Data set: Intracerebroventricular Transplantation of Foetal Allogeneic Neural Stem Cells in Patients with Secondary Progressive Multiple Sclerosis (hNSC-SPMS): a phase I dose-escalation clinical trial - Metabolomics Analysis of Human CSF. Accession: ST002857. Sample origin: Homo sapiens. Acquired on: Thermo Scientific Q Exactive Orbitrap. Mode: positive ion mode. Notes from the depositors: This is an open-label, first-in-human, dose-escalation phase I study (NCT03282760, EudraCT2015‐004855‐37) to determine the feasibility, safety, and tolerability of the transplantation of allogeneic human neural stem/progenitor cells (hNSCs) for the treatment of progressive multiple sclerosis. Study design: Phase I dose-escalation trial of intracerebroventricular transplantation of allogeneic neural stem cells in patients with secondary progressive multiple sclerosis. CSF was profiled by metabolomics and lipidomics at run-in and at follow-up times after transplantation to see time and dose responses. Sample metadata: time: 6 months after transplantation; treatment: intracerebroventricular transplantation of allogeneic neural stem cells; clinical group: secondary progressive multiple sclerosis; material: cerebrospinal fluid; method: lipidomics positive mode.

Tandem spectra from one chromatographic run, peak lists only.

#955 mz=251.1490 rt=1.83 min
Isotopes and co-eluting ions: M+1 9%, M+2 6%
75.0447 (2), 116.9163 (2), 135.0810 (3), 149.0450 (11), 167.0555 (100), 169.0345 (4), 209.1022 (22)

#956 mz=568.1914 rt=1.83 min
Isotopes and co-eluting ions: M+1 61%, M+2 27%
53.0603 (64), 66.0162 (60), 231.7394 (86), 262.8868 (82), 351.2308 (87), 417.7397 (100)

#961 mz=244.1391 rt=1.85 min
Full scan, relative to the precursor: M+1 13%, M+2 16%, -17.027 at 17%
82.9990 (3), 101.0086 (10), 119.0192 (100), 137.0296 (74), 142.0350 (61), 160.0453 (31), 161.0660 (77), 179.0764 (77), 184.0821 (4), 228.0398 (4)

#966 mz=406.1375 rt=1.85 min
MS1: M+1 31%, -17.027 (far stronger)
58.0745 (74), 88.9396 (81), 93.1191 (94), 164.1318 (100), 196.2329 (91), 280.7191 (95)

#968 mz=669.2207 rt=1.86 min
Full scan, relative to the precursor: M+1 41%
69.8992 (87), 169.1781 (100), 173.8059 (91), 423.2441 (97), 537.0518 (87)

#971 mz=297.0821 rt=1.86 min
73.0474 (13), 91.0579 (24), 131.9201 (2), 201.0812 (2), 225.0434 (18), 227.0218 (2), 265.0208 (3), 266.9990 (19), 281.0506 (35), 283.0303 (100)

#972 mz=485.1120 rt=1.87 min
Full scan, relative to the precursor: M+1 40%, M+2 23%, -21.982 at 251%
87.9465 (2), 93.1107 (2), 105.0407 (2), 126.8440 (2), 209.1174 (2), 217.0994 (2), 322.3806 (2), 485.1123 (100)

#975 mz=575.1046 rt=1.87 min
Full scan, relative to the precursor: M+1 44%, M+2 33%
61.1565 (61), 61.7377 (73), 70.3212 (72), 106.6751 (78), 121.3121 (87), 122.4972 (88), 162.0080 (91), 176.0900 (77), 422.5260 (92), 487.9911 (100)

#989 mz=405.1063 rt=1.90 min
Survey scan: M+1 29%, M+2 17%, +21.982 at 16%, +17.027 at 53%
91.0579 (100), 162.2088 (61), 208.0581 (65), 320.1680 (62)

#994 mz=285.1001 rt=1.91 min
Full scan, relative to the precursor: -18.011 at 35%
57.0708 (3), 225.0427 (91), 225.0618 (47), 226.0428 (7), 227.0214 (17), 227.0403 (100), 229.0011 (6), 229.0205 (8), 247.0113 (3), 268.9779 (4)

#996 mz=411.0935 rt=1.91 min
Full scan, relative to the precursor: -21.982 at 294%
77.0263 (40), 77.8978 (41), 77.9813 (47), 121.8850 (45), 178.7828 (51), 293.7107 (61), 411.0927 (100)

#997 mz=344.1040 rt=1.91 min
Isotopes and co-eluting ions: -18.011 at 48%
206.1955 (9), 286.0098 (11), 301.0596 (10), 302.0594 (100)

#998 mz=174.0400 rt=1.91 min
61.9618 (28), 63.0306 (29), 63.9773 (26), 169.0349 (100)

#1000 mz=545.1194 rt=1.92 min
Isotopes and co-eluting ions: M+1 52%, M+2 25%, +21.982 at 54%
60.3178 (87), 94.2613 (87), 101.7074 (84), 103.0047 (79), 103.1595 (82), 103.4411 (92), 141.2865 (100), 161.9708 (96), 264.8250 (94)

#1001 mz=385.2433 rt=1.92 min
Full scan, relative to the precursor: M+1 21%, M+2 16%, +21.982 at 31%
56.9651 (51), 63.0732 (56), 112.0881 (55), 138.0770 (53), 175.0452 (100)

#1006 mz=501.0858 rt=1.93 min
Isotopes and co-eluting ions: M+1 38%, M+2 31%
53.0535 (64), 65.6526 (89), 85.3819 (100), 111.8098 (71), 118.5868 (87), 119.9046 (77), 120.6552 (75), 150.5517 (85), 155.8855 (79), 249.5585 (80)

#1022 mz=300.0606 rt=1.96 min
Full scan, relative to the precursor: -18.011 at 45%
51.9932 (2), 76.0373 (2), 77.0797 (2), 91.0580 (3), 211.8563 (2), 282.0525 (4), 284.0298 (6), 286.0287 (16), 300.0624 (100)

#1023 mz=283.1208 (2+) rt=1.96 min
91.0579 (1), 207.0332 (2), 223.0635 (60), 225.0427 (100), 227.0219 (11), 285.0074 (2), 285.0299 (2), 301.0592 (14)

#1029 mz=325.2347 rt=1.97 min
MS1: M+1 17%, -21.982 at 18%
116.0976 (64), 121.9376 (47), 284.2954 (100), 302.0578 (56)

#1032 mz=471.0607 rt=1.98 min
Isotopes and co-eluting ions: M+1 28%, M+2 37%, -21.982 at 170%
95.8556 (95), 152.8358 (81), 271.7122 (80), 471.0612 (100)

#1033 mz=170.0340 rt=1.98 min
88.0415 (35), 109.0649 (46), 125.0707 (39), 126.0916 (100), 152.1070 (59), 170.0355 (49)

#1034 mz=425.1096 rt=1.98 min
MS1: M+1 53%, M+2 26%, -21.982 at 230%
147.8591 (66), 301.7520 (80), 399.8718 (65), 425.1098 (100)

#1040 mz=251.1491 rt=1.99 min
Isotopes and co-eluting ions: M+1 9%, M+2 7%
63.9930 (1), 75.0449 (2), 135.0808 (4), 149.0448 (12), 154.8298 (2), 167.0555 (100), 169.0343 (3), 209.1024 (22)

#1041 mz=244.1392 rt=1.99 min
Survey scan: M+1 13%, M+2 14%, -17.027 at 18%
101.0086 (11), 119.0192 (100), 124.0248 (4), 137.0296 (69), 142.0350 (63), 160.0455 (30), 161.0659 (81), 179.0764 (77), 184.0820 (7), 203.1118 (3)

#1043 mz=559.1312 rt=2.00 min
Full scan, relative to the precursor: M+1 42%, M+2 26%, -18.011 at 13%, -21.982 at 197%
65.8942 (17), 200.9607 (24), 210.9971 (24), 262.8208 (21), 267.0738 (22), 269.2270 (24), 382.3746 (24), 559.1322 (100)

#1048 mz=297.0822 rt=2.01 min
73.0476 (13), 91.0580 (23), 225.0428 (13), 227.0211 (4), 256.2623 (4), 265.0206 (5), 266.9999 (17), 281.0509 (29), 283.0302 (100), 285.0091 (3)

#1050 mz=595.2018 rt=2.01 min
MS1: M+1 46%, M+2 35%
59.0613 (100), 65.2692 (10), 73.3078 (9), 78.8622 (11), 96.1993 (9), 116.4734 (11), 117.7368 (9), 196.5979 (11), 244.0643 (10)

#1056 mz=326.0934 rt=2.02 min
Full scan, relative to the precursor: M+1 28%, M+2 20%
55.0532 (16), 86.0178 (18), 261.0304 (100), 312.7900 (21)

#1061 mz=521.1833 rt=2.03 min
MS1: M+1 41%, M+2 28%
59.0613 (100), 83.0006 (28), 96.0019 (31), 261.1728 (34), 279.3262 (42), 330.7140 (34)

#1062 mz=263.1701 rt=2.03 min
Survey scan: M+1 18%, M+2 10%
101.0091 (8), 104.9928 (12), 119.0192 (89), 137.0297 (63), 161.0401 (7), 161.0659 (100), 164.9718 (5), 179.0519 (12), 179.0765 (76), 203.1131 (10)

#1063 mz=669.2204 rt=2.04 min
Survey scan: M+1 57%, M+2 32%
59.0613 (100), 79.8874 (3), 118.0158 (3), 535.0368 (4), 560.9238 (4)

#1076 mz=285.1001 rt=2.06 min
67.9086 (10), 80.0429 (9), 120.9283 (10), 151.9293 (10), 225.0425 (100), 225.0618 (42), 227.0216 (20), 227.0407 (87), 250.0296 (10), 261.0302 (20)

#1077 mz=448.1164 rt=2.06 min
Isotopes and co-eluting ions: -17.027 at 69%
73.0087 (34), 91.0579 (100), 362.0266 (94), 403.4016 (44)

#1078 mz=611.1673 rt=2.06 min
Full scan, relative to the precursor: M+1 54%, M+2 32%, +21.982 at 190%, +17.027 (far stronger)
73.0476 (45), 91.0579 (100), 208.8811 (47), 216.7500 (40), 243.7635 (47), 248.2836 (44), 355.0683 (89)

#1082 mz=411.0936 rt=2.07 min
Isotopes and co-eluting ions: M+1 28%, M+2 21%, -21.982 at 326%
54.3716 (43), 56.6858 (34), 59.8357 (34), 64.7481 (37), 68.0564 (37), 248.0215 (54), 288.5181 (53), 411.0910 (100)

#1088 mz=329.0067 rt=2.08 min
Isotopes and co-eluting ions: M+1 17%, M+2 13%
58.0522 (18), 98.9845 (27), 104.9928 (100), 173.1317 (24), 227.0221 (67)

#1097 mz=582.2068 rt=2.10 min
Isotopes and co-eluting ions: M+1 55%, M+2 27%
65.6751 (75), 75.2060 (89), 98.0577 (91), 238.8698 (100), 243.3134 (95), 272.5599 (93)

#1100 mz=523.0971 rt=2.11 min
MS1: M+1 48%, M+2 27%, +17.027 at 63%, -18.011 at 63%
91.0580 (100), 101.1193 (29), 167.0560 (41), 224.0279 (32), 225.1611 (30), 340.8958 (30), 359.0276 (73), 418.9931 (52)

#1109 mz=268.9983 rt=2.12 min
104.9927 (100), 114.1468 (17), 154.1659 (17), 227.0222 (22)

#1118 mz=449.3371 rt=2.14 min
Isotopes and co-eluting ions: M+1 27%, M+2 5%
59.0612 (100), 91.0576 (30), 173.8781 (14), 219.0280 (11), 306.9690 (14), 441.9789 (12)

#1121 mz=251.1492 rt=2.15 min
51.9587 (5), 135.0802 (21), 149.0229 (18), 149.0452 (15), 167.0553 (100), 209.1023 (21), 217.7942 (6)

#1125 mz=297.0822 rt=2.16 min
73.0476 (6), 91.0579 (24), 124.8894 (4), 213.9178 (3), 225.0426 (15), 256.2631 (29), 265.0215 (5), 266.9985 (20), 281.0501 (30), 283.0300 (100)

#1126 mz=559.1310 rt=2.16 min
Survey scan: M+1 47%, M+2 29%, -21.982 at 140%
91.0579 (4), 176.0391 (4), 423.9407 (4), 559.1316 (100)

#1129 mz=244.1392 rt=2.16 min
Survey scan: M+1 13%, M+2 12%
101.0090 (6), 119.0191 (100), 137.0295 (51), 142.0350 (54), 160.0455 (29), 161.0425 (4), 161.0658 (72), 179.0526 (4), 179.0763 (66), 184.0816 (6)

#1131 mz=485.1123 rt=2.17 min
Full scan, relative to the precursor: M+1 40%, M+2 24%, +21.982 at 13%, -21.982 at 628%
82.7094 (75), 86.3794 (77), 91.1779 (80), 184.2624 (81), 302.4911 (97), 408.9499 (93), 478.9832 (100)

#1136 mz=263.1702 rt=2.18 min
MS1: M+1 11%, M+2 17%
73.0059 (4), 101.0091 (7), 104.9926 (13), 119.0192 (83), 137.0298 (49), 161.0409 (7), 161.0659 (100), 179.0522 (6), 179.0762 (75), 188.0491 (4)

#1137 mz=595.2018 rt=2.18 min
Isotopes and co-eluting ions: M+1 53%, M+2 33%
59.0613 (100), 69.9750 (1), 91.0582 (2), 167.0547 (2), 585.5818 (2)

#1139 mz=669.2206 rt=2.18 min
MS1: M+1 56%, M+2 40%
57.0371 (22), 57.8757 (22), 59.0612 (100), 70.1686 (22), 78.1219 (22), 92.5845 (26), 121.4714 (24), 130.5262 (29), 279.5190 (28)

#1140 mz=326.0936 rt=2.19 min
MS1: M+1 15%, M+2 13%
50.2353 (20), 59.6472 (27), 64.6861 (22), 65.4798 (24), 92.1614 (36), 258.8905 (26), 261.0316 (100)

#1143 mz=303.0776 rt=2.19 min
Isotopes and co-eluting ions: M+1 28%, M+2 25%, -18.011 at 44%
69.9095 (68), 70.3127 (67), 82.5145 (74), 96.7512 (69), 105.0603 (66), 111.6707 (84), 142.7159 (74), 182.3862 (76), 234.3272 (77), 261.0319 (100)

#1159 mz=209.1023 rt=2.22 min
51.9841 (1), 107.0496 (2), 123.0250 (2), 135.0805 (43), 149.0235 (70), 149.0449 (6), 167.0342 (3), 167.0555 (100), 169.0350 (6), 209.1000 (8)

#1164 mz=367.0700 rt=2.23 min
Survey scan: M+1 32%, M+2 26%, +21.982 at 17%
54.4989 (84), 63.6131 (90), 70.3025 (87), 90.4910 (100), 149.8919 (95)

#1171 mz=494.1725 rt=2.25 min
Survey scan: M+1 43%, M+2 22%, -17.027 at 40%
51.0459 (47), 54.0132 (30), 91.0579 (65), 109.1498 (45), 132.9479 (41), 181.8848 (45), 233.9837 (43), 237.0787 (73), 359.0270 (100)

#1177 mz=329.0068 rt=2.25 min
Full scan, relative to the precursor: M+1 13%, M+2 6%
52.8001 (15), 57.4984 (18), 79.3390 (21), 104.9927 (100), 130.8280 (21), 164.6185 (18), 197.2837 (21), 227.0224 (32), 269.5959 (24)

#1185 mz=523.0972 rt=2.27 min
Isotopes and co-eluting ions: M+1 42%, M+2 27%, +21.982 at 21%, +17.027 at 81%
73.0475 (13), 91.0580 (100), 108.0210 (12), 225.0406 (13), 232.8475 (12), 253.1553 (12), 344.9742 (15), 359.0278 (37), 418.9953 (21), 464.9867 (12)

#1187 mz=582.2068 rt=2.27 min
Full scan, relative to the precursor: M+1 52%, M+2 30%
53.0839 (60), 61.9229 (77), 180.8487 (80), 265.9595 (100), 514.5883 (86), 572.5112 (92)

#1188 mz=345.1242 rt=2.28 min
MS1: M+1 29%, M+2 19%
93.0740 (10), 104.9930 (25), 186.1079 (11), 261.0302 (100)

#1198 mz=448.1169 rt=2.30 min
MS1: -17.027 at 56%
91.0579 (100), 142.9751 (28), 168.0549 (28), 168.8698 (29), 219.9779 (28), 281.2997 (30), 362.0282 (62), 397.8427 (32)

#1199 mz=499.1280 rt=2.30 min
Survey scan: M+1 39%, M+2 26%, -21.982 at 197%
53.9078 (40), 59.0510 (41), 69.9257 (37), 338.1295 (57), 397.8411 (42), 399.0955 (56), 462.0402 (48), 499.1295 (100)

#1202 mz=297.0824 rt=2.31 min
73.0472 (5), 91.0582 (28), 225.0433 (16), 237.0811 (6), 250.2649 (5), 256.2634 (21), 266.9995 (20), 281.0509 (26), 283.0303 (100)

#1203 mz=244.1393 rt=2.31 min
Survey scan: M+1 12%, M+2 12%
101.0091 (10), 119.0192 (100), 124.0247 (4), 137.0295 (64), 142.0350 (66), 160.0453 (30), 161.0659 (82), 179.0763 (77), 184.0818 (4)

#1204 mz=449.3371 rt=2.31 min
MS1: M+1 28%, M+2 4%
59.0613 (100), 65.4685 (19), 115.4822 (21), 138.6566 (26), 162.0054 (22), 170.3260 (22), 189.3391 (21), 195.1090 (20), 244.3374 (24), 284.3729 (23)

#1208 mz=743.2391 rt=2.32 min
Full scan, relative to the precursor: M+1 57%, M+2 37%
58.4053 (51), 59.0612 (100), 75.6168 (67), 78.4559 (58), 96.7944 (64), 112.5601 (65), 144.3849 (61), 179.6830 (66), 512.0131 (82), 683.6775 (87)

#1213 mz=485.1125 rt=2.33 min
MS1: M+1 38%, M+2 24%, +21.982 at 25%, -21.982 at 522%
51.8935 (37), 57.0727 (39), 99.9892 (47), 154.8192 (47), 160.8878 (52), 368.3036 (60), 485.1176 (100)

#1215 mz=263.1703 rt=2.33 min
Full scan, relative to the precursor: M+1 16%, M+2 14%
101.0088 (9), 104.9927 (12), 119.0192 (97), 137.0296 (60), 161.0407 (11), 161.0658 (100), 179.0518 (7), 179.0765 (74), 255.1995 (6)

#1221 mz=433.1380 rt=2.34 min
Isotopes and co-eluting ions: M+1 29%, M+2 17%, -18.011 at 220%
53.9244 (30), 77.0490 (35), 91.0580 (100), 154.9428 (34), 278.0006 (34), 309.8091 (35), 359.0295 (58)

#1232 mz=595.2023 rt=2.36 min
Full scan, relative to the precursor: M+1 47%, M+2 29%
59.0614 (100), 85.8659 (40), 100.8974 (35), 212.8246 (34), 355.2607 (38), 394.6638 (38), 405.8782 (44), 529.1406 (33)

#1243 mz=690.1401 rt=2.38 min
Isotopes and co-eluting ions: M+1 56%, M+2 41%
50.5699 (71), 54.6971 (97), 109.1792 (71), 117.3124 (79), 119.7168 (85), 157.3280 (79), 177.5098 (87), 198.4095 (96), 551.7657 (96), 639.2032 (100)

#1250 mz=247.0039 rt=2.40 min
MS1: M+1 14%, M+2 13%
50.9350 (11), 57.0707 (9), 65.9192 (10), 104.9927 (100), 114.8669 (12), 124.0872 (32), 205.9882 (17), 211.0198 (13)

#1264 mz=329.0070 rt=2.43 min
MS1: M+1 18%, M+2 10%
78.0225 (24), 104.9928 (100), 145.0418 (23), 174.1032 (21)

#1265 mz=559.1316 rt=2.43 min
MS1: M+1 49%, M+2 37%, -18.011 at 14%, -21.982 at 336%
67.9877 (100), 291.8388 (87), 406.3110 (90), 425.4699 (91)

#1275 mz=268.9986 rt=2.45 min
57.2289 (14), 104.9926 (100), 114.0306 (18), 167.0546 (20)

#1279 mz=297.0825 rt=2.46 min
91.0580 (14), 225.0435 (11), 225.1516 (8), 256.2637 (20), 265.0219 (8), 266.9994 (14), 281.0516 (26), 283.0302 (100)

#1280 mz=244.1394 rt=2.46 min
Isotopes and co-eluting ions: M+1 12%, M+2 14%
101.0086 (10), 119.0192 (100), 137.0296 (68), 142.0350 (68), 160.0455 (31), 161.0410 (4), 161.0659 (83), 179.0765 (76), 184.0817 (6), 202.0925 (3)

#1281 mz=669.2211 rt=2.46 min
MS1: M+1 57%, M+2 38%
59.0612 (100), 84.9774 (12), 115.9706 (11), 116.9738 (10), 172.2143 (12), 496.0530 (12)

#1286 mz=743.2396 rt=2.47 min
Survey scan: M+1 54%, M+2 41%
59.0613 (100), 101.0712 (43), 167.1922 (44), 270.3132 (54), 528.0231 (49), 697.2525 (52)

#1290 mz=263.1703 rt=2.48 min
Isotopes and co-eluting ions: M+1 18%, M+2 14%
101.0091 (9), 104.9926 (11), 119.0192 (94), 137.0295 (62), 161.0412 (11), 161.0659 (100), 179.0524 (4), 179.0764 (90), 203.1125 (6), 221.1238 (4)

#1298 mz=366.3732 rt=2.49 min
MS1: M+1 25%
72.3907 (89), 80.7760 (86), 90.4618 (100), 90.4673 (89), 90.7259 (87), 101.5849 (91), 135.5095 (93), 169.5357 (96), 176.2119 (99), 247.6507 (98)

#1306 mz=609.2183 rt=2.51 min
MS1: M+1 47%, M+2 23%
59.0613 (87), 174.0858 (100), 314.2232 (86), 445.4549 (85)

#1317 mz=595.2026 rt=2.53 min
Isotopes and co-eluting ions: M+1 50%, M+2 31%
59.0613 (44), 67.9605 (35), 91.0580 (100), 107.8605 (40), 167.0540 (62), 285.2888 (43)

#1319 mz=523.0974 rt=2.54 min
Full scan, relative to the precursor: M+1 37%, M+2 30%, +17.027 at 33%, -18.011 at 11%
54.9417 (28), 59.0616 (29), 91.0581 (100), 156.8896 (32), 167.0545 (37), 250.1040 (32), 250.2854 (29), 519.6742 (30)

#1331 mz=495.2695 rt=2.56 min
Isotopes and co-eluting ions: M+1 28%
69.9095 (77), 84.8808 (90), 166.8525 (86), 212.1522 (86), 390.1133 (100), 408.7812 (99), 427.4202 (98), 429.4295 (91), 465.2222 (88)

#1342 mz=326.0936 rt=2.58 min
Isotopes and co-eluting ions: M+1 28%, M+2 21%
51.9887 (18), 82.0132 (20), 130.8390 (21), 206.1968 (21), 208.1391 (19), 254.0674 (21), 261.0315 (100)

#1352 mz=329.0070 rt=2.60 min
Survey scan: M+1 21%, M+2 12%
64.0596 (31), 104.9928 (100), 137.5030 (40), 140.8147 (39), 207.5369 (41)

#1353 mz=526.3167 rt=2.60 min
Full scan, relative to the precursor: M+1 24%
61.3315 (71), 86.3876 (75), 87.9299 (78), 107.6153 (86), 162.3601 (89), 173.3029 (86), 185.4525 (96), 222.4069 (100), 271.3014 (85), 433.6058 (89)

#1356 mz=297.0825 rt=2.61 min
73.0477 (12), 91.0578 (28), 225.0437 (12), 256.2638 (21), 259.1417 (9), 266.9990 (16), 281.0520 (25), 283.0303 (100)

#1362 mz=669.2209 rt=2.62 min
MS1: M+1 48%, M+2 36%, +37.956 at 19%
58.6562 (57), 59.0613 (100), 61.2514 (48), 61.5721 (49), 69.2370 (68), 75.4674 (49), 133.2903 (57), 217.7796 (57), 383.4490 (58)

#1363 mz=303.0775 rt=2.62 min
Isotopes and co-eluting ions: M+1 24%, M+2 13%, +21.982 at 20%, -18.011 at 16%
52.0332 (75), 54.7861 (80), 59.4361 (69), 68.4775 (78), 88.8334 (90), 91.3855 (87), 133.0891 (83), 261.0284 (100)

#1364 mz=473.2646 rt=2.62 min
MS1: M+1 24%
53.2266 (48), 59.0613 (100), 62.8327 (49), 97.3833 (50), 102.1416 (50), 103.2093 (55), 210.1811 (50)

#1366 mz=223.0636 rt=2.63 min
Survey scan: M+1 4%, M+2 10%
88.1032 (8), 99.0180 (9), 116.1345 (8), 207.0321 (10), 223.0634 (100)

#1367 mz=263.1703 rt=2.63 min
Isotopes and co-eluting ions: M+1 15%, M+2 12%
101.0088 (9), 104.9927 (12), 119.0192 (97), 137.0295 (65), 142.1324 (4), 161.0411 (16), 161.0659 (100), 179.0519 (13), 179.0763 (95), 221.1256 (4)

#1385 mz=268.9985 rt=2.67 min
50.5155 (25), 53.4800 (20), 55.9997 (22), 101.3775 (24), 104.9929 (100), 111.4185 (30), 160.7398 (25), 256.2238 (28)

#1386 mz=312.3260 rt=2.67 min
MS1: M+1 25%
82.0113 (39), 82.8743 (40), 266.7204 (39), 312.3254 (100)

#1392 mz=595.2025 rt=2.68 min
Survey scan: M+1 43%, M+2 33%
59.0613 (98), 102.9579 (85), 399.6748 (92), 409.8058 (91), 488.3091 (100), 549.4581 (87)

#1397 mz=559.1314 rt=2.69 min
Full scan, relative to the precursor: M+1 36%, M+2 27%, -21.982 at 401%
53.6621 (84), 66.2369 (83), 73.9904 (86), 79.6188 (100), 93.6600 (94), 122.8480 (94), 134.0143 (93)

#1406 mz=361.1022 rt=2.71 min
50.6762 (44), 60.3390 (49), 85.7930 (48), 106.3007 (52), 107.2966 (51), 258.9975 (74), 277.0089 (100), 297.3866 (56)

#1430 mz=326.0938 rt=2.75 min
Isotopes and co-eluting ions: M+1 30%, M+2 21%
132.0250 (18), 133.0589 (18), 255.9210 (17), 261.0313 (100), 263.9308 (20), 303.7352 (22)

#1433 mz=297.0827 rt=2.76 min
91.0579 (32), 102.0980 (10), 118.0930 (11), 140.8211 (9), 145.1484 (9), 189.9836 (9), 256.2631 (26), 266.9987 (23), 281.0527 (37), 283.0299 (100)

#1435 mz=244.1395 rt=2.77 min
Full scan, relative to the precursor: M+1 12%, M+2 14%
101.0091 (7), 119.0192 (100), 137.0295 (59), 142.0351 (55), 160.0452 (25), 161.0411 (3), 161.0659 (71), 179.0763 (59), 184.0815 (5), 192.9021 (2)

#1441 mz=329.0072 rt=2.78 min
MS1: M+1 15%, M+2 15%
51.9581 (34), 66.0197 (36), 66.9631 (40), 104.9931 (100), 252.9809 (48)

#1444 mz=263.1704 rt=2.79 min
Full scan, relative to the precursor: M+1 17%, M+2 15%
101.0088 (7), 104.9926 (6), 119.0192 (80), 137.0296 (61), 161.0399 (15), 161.0659 (100), 179.0525 (8), 179.0764 (75), 194.1465 (3), 203.1133 (6)

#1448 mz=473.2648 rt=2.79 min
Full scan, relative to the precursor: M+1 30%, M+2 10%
59.0613 (100), 133.0904 (52), 159.2013 (43), 163.8005 (46), 270.0002 (49), 278.0388 (52)

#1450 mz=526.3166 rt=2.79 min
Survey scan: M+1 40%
56.9503 (71), 75.0525 (70), 211.2583 (75), 366.2061 (100)

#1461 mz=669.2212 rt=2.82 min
59.0611 (100), 72.0568 (76), 242.2381 (88), 430.8188 (86), 452.2287 (88), 583.0324 (91)

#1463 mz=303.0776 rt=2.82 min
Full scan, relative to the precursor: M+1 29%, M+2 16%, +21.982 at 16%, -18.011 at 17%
50.1013 (46), 53.5035 (54), 71.4302 (58), 73.2151 (61), 261.0301 (100), 271.3223 (77), 299.6859 (62)

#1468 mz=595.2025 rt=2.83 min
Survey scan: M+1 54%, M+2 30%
59.0612 (100), 85.0163 (58), 158.8117 (48), 239.8079 (60), 320.9072 (66), 431.5217 (58), 537.4090 (55)

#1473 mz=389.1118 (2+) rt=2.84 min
57.6322 (48), 74.3789 (44), 82.2936 (48), 83.5996 (45), 90.1726 (44), 104.9932 (62), 201.8781 (60), 223.0645 (100), 225.0434 (69), 374.3970 (49)

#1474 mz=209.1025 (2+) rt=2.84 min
87.7402 (4), 107.0493 (7), 107.0859 (3), 135.0805 (100), 149.0234 (89), 149.0450 (10), 167.0337 (5), 167.0554 (86), 169.0346 (5), 209.1001 (6)

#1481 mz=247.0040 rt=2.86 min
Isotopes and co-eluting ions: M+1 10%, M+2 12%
60.9654 (18), 104.9930 (100), 124.0869 (58), 140.0044 (28), 182.0510 (22)

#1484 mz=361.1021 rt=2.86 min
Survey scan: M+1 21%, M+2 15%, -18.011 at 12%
67.0178 (14), 67.0411 (17), 258.9971 (23), 277.0086 (100)

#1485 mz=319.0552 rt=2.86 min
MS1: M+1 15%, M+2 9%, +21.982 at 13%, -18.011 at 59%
56.1725 (71), 114.2818 (90), 126.4416 (87), 171.4416 (96), 175.3170 (85), 177.3829 (92), 208.5867 (90), 260.3233 (100)

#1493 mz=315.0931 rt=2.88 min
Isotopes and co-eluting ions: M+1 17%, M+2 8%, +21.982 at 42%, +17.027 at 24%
53.9579 (84), 57.5843 (91), 63.3669 (78), 75.5121 (95), 84.0817 (99), 105.6819 (100), 106.6207 (91), 149.6298 (100)

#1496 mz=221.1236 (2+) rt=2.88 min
60.5966 (57), 60.6777 (65), 60.8151 (65), 61.5097 (76), 119.0190 (100), 156.5950 (76), 169.1514 (71), 174.6172 (71), 241.8185 (83)

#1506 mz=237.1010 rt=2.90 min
82.3950 (66), 87.5822 (81), 87.8109 (100), 88.7571 (78), 98.7243 (66), 134.4669 (77), 155.3092 (64), 166.7442 (77), 169.4017 (72), 186.8227 (69)

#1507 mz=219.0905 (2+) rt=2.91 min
56.9657 (6), 98.9758 (60), 114.9826 (6), 116.9862 (92), 134.9967 (100), 153.0072 (26), 153.9668 (19), 158.9720 (6), 176.9831 (20), 177.0443 (8)

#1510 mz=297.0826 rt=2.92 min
91.0578 (32), 136.9553 (11), 225.0433 (14), 256.2635 (21), 266.9980 (22), 267.2942 (10), 281.0518 (27), 283.0300 (100)

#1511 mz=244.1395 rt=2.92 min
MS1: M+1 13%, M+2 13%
101.0086 (10), 119.0192 (100), 137.0295 (69), 142.0350 (66), 160.0455 (32), 161.0415 (5), 161.0659 (92), 179.0524 (3), 179.0763 (75), 184.0820 (6)

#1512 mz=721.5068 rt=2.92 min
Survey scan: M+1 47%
59.0612 (100), 59.9408 (17), 147.8844 (22), 156.0402 (26), 172.0876 (27), 217.9253 (27), 329.2242 (26), 377.8919 (24)
